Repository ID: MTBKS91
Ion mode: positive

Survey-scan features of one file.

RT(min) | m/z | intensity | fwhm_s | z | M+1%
23.00 | 176.952 | 7.6e4 | 6 | - | -
23.00 | 181.988 | 7.5e4 | 8 | - | -
23.00 | 165.991 | 6.8e4 | 6 | - | -
23.00 | 111.020 | 6.2e4 | 8 | - | -
23.00 | 226.012 | 6.1e4 | 6 | - | -
23.00 | 201.975 | 6.0e4 | 8 | - | -
23.00 | 111.023 | 5.6e4 | 5 | - | -
23.00 | 143.981 | 5.5e4 | 5 | - | -
23.00 | 126.960 | 5.4e4 | 6 | - | -
23.00 | 140.975 | 5.3e4 | 6 | - | -
23.00 | 152.018 | 5.0e4 | 6 | - | -
23.00 | 282.996 | 4.7e4 | 8 | - | -
23.00 | 187.981 | 4.2e4 | 5 | - | -
23.00 | 209.013 | 4.1e4 | 5 | - | -
23.00 | 202.996 | 3.8e4 | 6 | - | -
23.00 | 100.957 | 3.8e4 | 6 | - | -
23.00 | 101.012 | 3.6e4 | 6 | - | -
23.00 | 131.533 | 3.0e4 | 8 | - | -
23.03 | 110.008 | 2.7e5 | 11 | - | -
23.03 | 167.013 | 1.9e5 | 8 | - | -
23.03 | 195.993 | 1.8e5 | 14 | - | -
23.03 | 125.986 | 1.4e5 | 8 | - | -
23.03 | 154.967 | 1.3e5 | 16 | - | -
23.03 | 102.034 | 1.2e5 | 11 | - | -
23.03 | 139.512 | 8.3e4 | 6 | - | -
23.03 | 156.990 | 8.0e4 | 6 | - | -
23.03 | 130.526 | 7.7e4 | 8 | - | -
23.03 | 151.039 | 6.1e4 | 12 | - | -
23.03 | 172.977 | 5.5e4 | 16 | - | -
23.03 | 130.521 | 5.1e4 | 8 | - | -
23.03 | 146.980 | 4.6e4 | 246 | - | -
23.03 | 117.959 | 4.3e4 | 8 | - | -
23.03 | 579.312 | 4.3e4 | 8 | - | -
23.03 | 204.086 | 3.8e4 | 35 | - | -
23.03 | 215.983 | 3.6e4 | 6 | - | -
23.03 | 142.015 | 3.3e4 | 10 | - | -
23.03 | 158.986 | 3.3e4 | 6 | - | -
23.03 | 163.972 | 3.0e4 | 10 | - | -
23.03 | 121.520 | 2.9e4 | 8 | - | -
23.05 | 110.020 | 2.6e5 | 5 | 1 | 16
23.05 | 119.014 | 2.1e5 | 16 | - | -
23.05 | 144.982 | 1.0e5 | 299 | - | -
23.05 | 559.253 | 4.6e4 | 10 | - | -
23.05 | 1092.988 | 3.9e4 | 6 | 2 | 76
23.05 | 309.129 | 3.1e4 | 11 | - | -
23.05 | 1093.239 | 2.9e4 | 6 | 2 | 128
23.08 | 127.039 | 2.3e5 | 30 | - | -
23.08 | 254.102 | 1.2e5 | 87 | - | -
23.08 | 107.506 | 5.0e4 | 16 | - | -
23.08 | 123.055 | 3.4e4 | 75 | - | -
23.08 | 169.045 | 3.3e4 | 61 | - | -
23.11 | 113.964 | 3.9e5 | 7 | - | -
23.11 | 102.055 | 3.7e5 | 8 | - | -
23.11 | 116.524 | 1.0e5 | 22 | - | -
23.11 | 540.612 | 7.9e4 | 52 | 3 | 86
23.11 | 163.990 | 5.8e4 | 15 | - | -
23.13 | 140.951 | 1.0e5 | 22 | 1 | 13
23.13 | 249.939 | 3.3e4 | 20 | - | -
23.16 | 150.020 | 2.2e5 | 20 | 2 | 12
23.16 | 159.025 | 1.5e5 | 24 | - | -
23.16 | 110.522 | 7.8e4 | 17 | - | -
23.16 | 195.087 | 7.5e4 | 11 | - | -
23.16 | 129.506 | 6.7e4 | 22 | - | -
23.16 | 149.988 | 4.9e4 | 20 | - | -
23.16 | 138.995 | 3.6e4 | 17 | - | -
23.19 | 122.964 | 3.0e5 | 30 | 1 | 3
23.19 | 154.990 | 2.9e5 | 24 | - | -
23.19 | 172.956 | 2.3e5 | 24 | - | -
23.19 | 287.889 | 8.7e4 | 17 | - | -
23.19 | 138.512 | 7.1e4 | 22 | - | -
23.19 | 159.969 | 6.8e4 | 43 | - | -
23.19 | 139.963 | 5.6e4 | 22 | - | -
23.19 | 111.968 | 4.3e4 | 15 | - | -
23.21 | 113.964 | 4.5e5 | 41 | 1 | 3
23.21 | 200.996 | 9.9e4 | 31 | - | -
23.21 | 180.990 | 8.2e4 | 22 | - | -
23.21 | 174.953 | 7.2e4 | 24 | - | -
23.21 | 558.585 | 4.7e4 | 28 | 3 | 102
23.21 | 304.891 | 4.5e4 | 24 | - | -
23.21 | 109.022 | 4.3e4 | 24 | - | -
23.21 | 578.311 | 4.0e4 | 22 | 2 | 68
23.21 | 128.951 | 3.6e4 | 45 | - | -
23.21 | 247.943 | 2.9e4 | 35 | - | -
23.24 | 280.995 | 4.8e4 | 26 | - | -
23.24 | 239.995 | 4.2e4 | 35 | - | -
23.24 | 197.876 | 3.4e4 | 32 | - | -
23.24 | 131.930 | 3.3e4 | 20 | - | -
23.27 | 141.014 | 6.3e4 | 30 | - | -
23.27 | 169.977 | 3.5e4 | 39 | - | -
23.27 | 419.191 | 3.3e4 | 35 | 2 | 71
23.30 | 419.442 | 3.2e4 | 17 | - | -
23.33 | 173.030 | 1.1e5 | 80 | - | -
23.33 | 197.873 | 3.0e4 | 32 | - | -
23.42 | 192.061 | 1.2e5 | 72 | - | -
23.42 | 148.018 | 3.4e4 | 63 | - | -
23.45 | 185.985 | 8.7e4 | 72 | - | -
23.45 | 199.975 | 6.4e4 | 30 | - | -
23.48 | 199.029 | 1.4e5 | 87 | - | -
23.48 | 150.014 | 1.1e5 | 80 | - | -
23.48 | 211.092 | 5.7e4 | 74 | - | -
